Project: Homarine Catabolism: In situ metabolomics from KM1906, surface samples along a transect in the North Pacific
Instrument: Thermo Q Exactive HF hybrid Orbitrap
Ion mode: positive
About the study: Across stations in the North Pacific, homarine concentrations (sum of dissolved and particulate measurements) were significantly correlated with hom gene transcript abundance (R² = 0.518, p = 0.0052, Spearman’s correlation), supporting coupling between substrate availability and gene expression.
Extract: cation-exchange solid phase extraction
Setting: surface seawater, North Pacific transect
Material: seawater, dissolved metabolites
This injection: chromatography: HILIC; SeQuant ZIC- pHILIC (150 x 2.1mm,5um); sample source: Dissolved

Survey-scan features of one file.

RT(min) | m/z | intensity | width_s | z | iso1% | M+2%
3.35 | 460.269 | 1.5e4 | 13 | - | - | -
3.37 | 425.267 | 1.6e4 | 22 | - | - | -
3.37 | 136.051 | 1.5e4 | 9 | - | - | -
3.38 | 139.112 | 2.0e4 | 146 | - | - | -
3.40 | 194.997 | 2.0e4 | 8 | - | - | -
3.40 | 334.310 | 1.5e4 | 18 | - | - | -
3.41 | 284.295 | 1.6e4 | 8 | - | - | -
3.43 | 153.066 | 1.6e4 | 33 | - | - | -
3.43 | 165.139 | 1.6e4 | 43 | - | - | -
3.43 | 447.348 | 1.6e4 | 19 | - | - | -
3.43 | 213.114 | 1.6e4 | 8 | - | - | -
3.44 | 97.992 | 2.0e4 | 118 | - | - | -
3.44 | 133.064 | 1.9e4 | 21 | - | - | -
3.44 | 108.045 | 1.8e4 | 22 | - | - | -
3.44 | 128.082 | 1.6e4 | 12 | - | - | -
3.44 | 121.053 | 1.5e4 | 12 | - | - | -
3.46 | 174.033 | 1.7e4 | 7 | - | - | -
3.46 | 153.127 | 1.7e4 | 21 | - | - | -
3.46 | 337.329 | 1.7e4 | 6 | - | - | -
3.47 | 175.050 | 3.8e4 | 53 | - | - | -
3.47 | 234.134 | 1.9e4 | 47 | - | - | -
3.47 | 150.128 | 1.8e4 | 49 | - | - | -
3.47 | 302.305 | 1.6e4 | 15 | - | - | -
3.49 | 150.113 | 3.5e4 | 25 | - | - | -
3.51 | 84.058 | 3.5e4 | 12 | - | - | -
3.51 | 132.003 | 2.7e4 | 18 | - | - | -
3.51 | 196.170 | 1.8e4 | 14 | - | - | -
3.52 | 126.055 | 4.1e4 | 21 | - | - | -
3.52 | 136.059 | 2.6e4 | 17 | - | - | -
3.52 | 382.877 | 1.8e4 | 37 | - | - | -
3.52 | 187.050 | 1.8e4 | 13 | - | - | -
3.52 | 152.034 | 1.7e4 | 24 | - | - | -
3.52 | 306.181 | 1.6e4 | 10 | - | - | -
3.55 | 130.006 | 5.9e4 | 21 | - | - | -
3.55 | 113.060 | 2.1e4 | 109 | - | - | -
3.55 | 383.114 | 1.5e4 | 7 | - | - | -
3.57 | 189.149 | 1.8e4 | 39 | - | - | -
3.58 | 115.087 | 1.9e4 | 11 | - | - | -
3.58 | 112.112 | 1.6e4 | 19 | - | - | -
3.58 | 131.163 | 1.5e4 | 9 | - | - | -
3.60 | 227.318 | 2.0e4 | 29 | - | - | -
3.61 | 236.952 | 1.8e4 | 13 | - | - | -
3.61 | 88.022 | 1.5e4 | 13 | - | - | -
3.61 | 128.144 | 1.5e4 | 38 | - | - | -
3.63 | 315.002 | 3.5e4 | 10 | - | - | -
3.63 | 124.112 | 1.7e4 | 31 | - | - | -
3.66 | 273.976 | 2.8e4 | 12 | - | - | -
3.66 | 425.267 | 2.1e4 | 46 | - | - | -
3.66 | 138.033 | 2.0e4 | 19 | - | - | -
3.66 | 340.348 | 1.8e4 | 52 | - | - | -
3.66 | 198.113 | 1.7e4 | 17 | - | - | -
3.66 | 168.138 | 1.4e4 | 10 | - | - | -
3.68 | 145.097 | 2.1e4 | 37 | - | - | -
3.68 | 246.134 | 1.8e4 | 33 | - | - | -
3.69 | 411.109 | 2.8e4 | 24 | - | - | -
3.69 | 234.134 | 1.9e4 | 52 | - | - | -
3.69 | 318.300 | 1.9e4 | 23 | - | - | -
3.69 | 156.991 | 1.8e4 | 113 | - | - | -
3.69 | 127.050 | 1.8e4 | 25 | - | - | -
3.69 | 264.160 | 1.6e4 | 33 | - | - | -
3.72 | 136.039 | 4.2e4 | 21 | - | - | -
3.72 | 111.044 | 2.4e4 | 31 | - | - | -
3.72 | 181.015 | 1.7e4 | 45 | - | - | -
3.72 | 197.154 | 1.7e4 | 13 | - | - | -
3.72 | 399.395 | 1.6e4 | 24 | - | - | -
3.74 | 188.966 | 8.2e4 | 19 | - | - | -
3.74 | 60.058 | 1.9e4 | 73 | - | - | -
3.75 | 121.040 | 5.7e4 | 34 | - | - | -
3.75 | 173.071 | 5.2e4 | 32 | - | - | -
3.75 | 99.068 | 3.9e4 | 26 | - | - | -
3.75 | 246.243 | 1.9e4 | 40 | - | - | -
3.75 | 126.075 | 1.9e4 | 50 | - | - | -
3.75 | 158.081 | 1.9e4 | 87 | - | - | -
3.75 | 218.211 | 1.8e4 | 61 | - | - | -
3.77 | 190.964 | 7.6e4 | 19 | - | - | -
3.77 | 474.894 | 3.5e4 | 86 | - | - | -
3.77 | 126.044 | 2.7e4 | 33 | - | - | -
3.77 | 183.102 | 2.0e4 | 52 | - | - | -
3.77 | 168.066 | 1.6e4 | 8 | - | - | -
3.77 | 316.285 | 1.6e4 | 17 | - | - | -
3.78 | 366.051 | 3.5e4 | 14 | - | - | -
3.78 | 84.045 | 2.1e4 | 35 | - | - | -
3.80 | 125.037 | 2.4e4 | 33 | - | - | -
3.82 | 371.327 | 1.9e4 | 62 | - | - | -
3.82 | 339.088 | 1.8e4 | 81 | - | - | -
3.82 | 68.050 | 1.8e4 | 79 | - | - | -
3.83 | 166.050 | 5.7e4 | 50 | - | - | -
3.83 | 159.999 | 4.9e4 | 22 | - | - | -
3.83 | 335.978 | 4.2e4 | 63 | - | - | -
3.83 | 160.097 | 3.0e4 | 26 | - | - | -
3.83 | 117.041 | 2.5e4 | 14 | - | - | -
3.83 | 217.061 | 1.7e4 | 60 | - | - | -
3.83 | 208.155 | 1.6e4 | 14 | - | - | -
3.83 | 366.373 | 1.6e4 | 15 | - | - | -
3.85 | 161.005 | 8.4e4 | 23 | - | - | -
3.85 | 261.121 | 6.7e4 | 82 | - | - | -
3.85 | 315.301 | 4.2e4 | 58 | - | - | -
3.85 | 239.966 | 3.3e4 | 10 | - | - | -
3.85 | 241.963 | 3.1e4 | 10 | - | - | -
3.85 | 89.060 | 2.2e4 | 84 | - | - | -
3.85 | 243.207 | 2.1e4 | 57 | - | - | -
3.85 | 148.039 | 2.1e4 | 47 | - | - | -
3.85 | 160.133 | 1.7e4 | 10 | - | - | -
3.85 | 184.038 | 1.7e4 | 8 | - | - | -
3.85 | 227.212 | 1.5e4 | 12 | - | - | -
3.86 | 84.058 | 2.4e4 | 18 | - | - | -
3.86 | 382.877 | 2.1e4 | 49 | - | - | -
3.86 | 162.066 | 2.1e4 | 72 | - | - | -
3.86 | 209.154 | 1.8e4 | 18 | - | - | -
3.86 | 126.128 | 1.6e4 | 26 | - | - | -
3.86 | 497.970 | 1.6e4 | 20 | - | - | -
3.86 | 116.035 | 1.5e4 | 9 | - | - | -
3.88 | 165.066 | 4.2e4 | 34 | - | - | -
3.88 | 227.313 | 2.0e4 | 35 | - | - | -
3.88 | 65.027 | 1.5e4 | 17 | - | - | -
3.89 | 240.232 | 1.6e4 | 7 | - | - | -
3.89 | 73.040 | 1.4e4 | 5 | - | - | -
3.91 | 202.217 | 1.7e4 | 22 | - | - | -
3.91 | 355.934 | 1.6e4 | 14 | - | - | -
3.91 | 374.020 | 1.6e4 | 15 | - | - | -
3.91 | 275.278 | 1.6e4 | 21 | - | - | -
3.92 | 182.118 | 3.7e4 | 18 | - | - | -
3.92 | 193.095 | 2.3e4 | 71 | - | - | -
3.92 | 184.108 | 1.8e4 | 13 | - | - | -
3.92 | 153.077 | 1.8e4 | 15 | - | - | -
3.92 | 452.395 | 1.7e4 | 11 | - | - | -
3.92 | 469.939 | 1.5e4 | 27 | - | - | -
3.92 | 85.051 | 1.5e4 | 16 | - | - | -
3.94 | 157.170 | 2.0e4 | 72 | - | - | -
3.94 | 198.113 | 1.6e4 | 21 | - | - | -
3.95 | 166.080 | 3.1e4 | 28 | - | - | -
3.97 | 104.107 | 2.0e4 | 88 | - | - | -
3.97 | 322.910 | 1.8e4 | 54 | - | - | -
3.97 | 394.352 | 1.8e4 | 13 | - | - | -
3.97 | 88.096 | 1.6e4 | 31 | - | - | -
3.99 | 141.066 | 3.2e4 | 28 | - | - | -
3.99 | 533.280 | 1.9e4 | 12 | - | - | -
3.99 | 130.065 | 1.7e4 | 44 | - | - | -
4.00 | 89.080 | 8.3e4 | 16 | - | - | -
4.00 | 708.512 | 3.7e4 | 105 | - | - | -
4.00 | 208.935 | 1.9e4 | 18 | - | - | -
4.00 | 350.327 | 1.7e4 | 20 | - | - | -
4.00 | 202.032 | 1.7e4 | 18 | - | - | -
4.02 | 314.147 | 1.7e4 | 61 | - | - | -
4.02 | 416.373 | 1.6e4 | 61 | - | - | -
4.02 | 284.295 | 1.6e4 | 41 | - | - | -
4.03 | 338.056 | 3.2e4 | 17 | - | - | -
4.05 | 181.014 | 2.1e4 | 13 | - | - | -
4.05 | 552.871 | 2.0e4 | 132 | - | - | -
4.05 | 211.097 | 1.6e4 | 9 | - | - | -
4.05 | 226.211 | 1.6e4 | 16 | - | - | -
4.06 | 196.170 | 2.1e4 | 14 | - | - | -
4.06 | 153.077 | 1.6e4 | 12 | - | - | -
4.09 | 289.249 | 2.2e4 | 71 | - | - | -
4.11 | 126.055 | 3.1e4 | 14 | - | - | -
4.11 | 218.073 | 2.5e4 | 48 | - | - | -
4.11 | 258.279 | 2.0e4 | 13 | - | - | -
4.11 | 251.223 | 1.8e4 | 25 | - | - | -
4.11 | 208.191 | 1.7e4 | 18 | - | - | -
4.11 | 399.394 | 1.5e4 | 14 | - | - | -
4.11 | 157.086 | 1.5e4 | 10 | - | - | -
4.13 | 420.332 | 3.9e4 | 147 | - | - | -
4.13 | 243.207 | 2.3e4 | 36 | - | - | -
4.13 | 394.352 | 2.2e4 | 27 | - | - | -
4.13 | 185.154 | 1.8e4 | 20 | - | - | -
4.16 | 318.300 | 1.6e4 | 6 | - | - | -
4.17 | 334.311 | 1.8e4 | 21 | - | - | -
4.17 | 214.984 | 1.5e4 | 32 | - | - | -
4.19 | 140.034 | 4.1e4 | 33 | - | - | -
4.19 | 401.887 | 2.1e4 | 62 | - | - | -
4.20 | 134.097 | 1.8e4 | 21 | - | - | -
4.20 | 105.070 | 1.8e4 | 41 | - | - | -
4.20 | 246.243 | 1.8e4 | 34 | - | - | -
4.20 | 84.045 | 1.7e4 | 20 | - | - | -
4.22 | 212.074 | 7.6e4 | 19 | - | - | -
4.22 | 96.056 | 6.5e4 | 10 | - | - | -
4.22 | 120.056 | 5.5e4 | 12 | - | - | -
4.22 | 69.045 | 5.5e4 | 10 | - | - | -
4.22 | 107.061 | 5.2e4 | 10 | - | - | -
4.22 | 144.081 | 3.6e4 | 19 | - | - | -
4.22 | 148.112 | 3.5e4 | 13 | - | - | -
4.22 | 123.056 | 3.5e4 | 11 | - | - | -
4.22 | 115.087 | 3.4e4 | 44 | - | - | -
4.22 | 84.056 | 3.3e4 | 18 | - | - | -
4.22 | 110.072 | 3.3e4 | 29 | - | - | -
4.22 | 113.046 | 3.2e4 | 4 | - | - | -
4.22 | 140.143 | 3.1e4 | 37 | - | - | -
4.22 | 159.022 | 2.5e4 | 13 | - | - | -
4.22 | 120.081 | 2.4e4 | 15 | - | - | -
4.22 | 121.051 | 2.1e4 | 4 | - | - | -
4.22 | 73.040 | 2.1e4 | 26 | - | - | -
4.22 | 126.075 | 1.9e4 | 28 | - | - | -
4.22 | 150.128 | 1.9e4 | 23 | - | - | -
4.22 | 136.051 | 1.6e4 | 25 | - | - | -
4.22 | 316.285 | 1.6e4 | 22 | - | - | -
4.22 | 220.170 | 1.5e4 | 15 | - | - | -
4.23 | 101.071 | 3.4e4 | 30 | - | - | -
4.23 | 170.045 | 2.6e4 | 23 | - | - | -
4.23 | 70.041 | 2.6e4 | 6 | - | - | -
4.23 | 200.968 | 1.6e4 | 60 | - | - | -
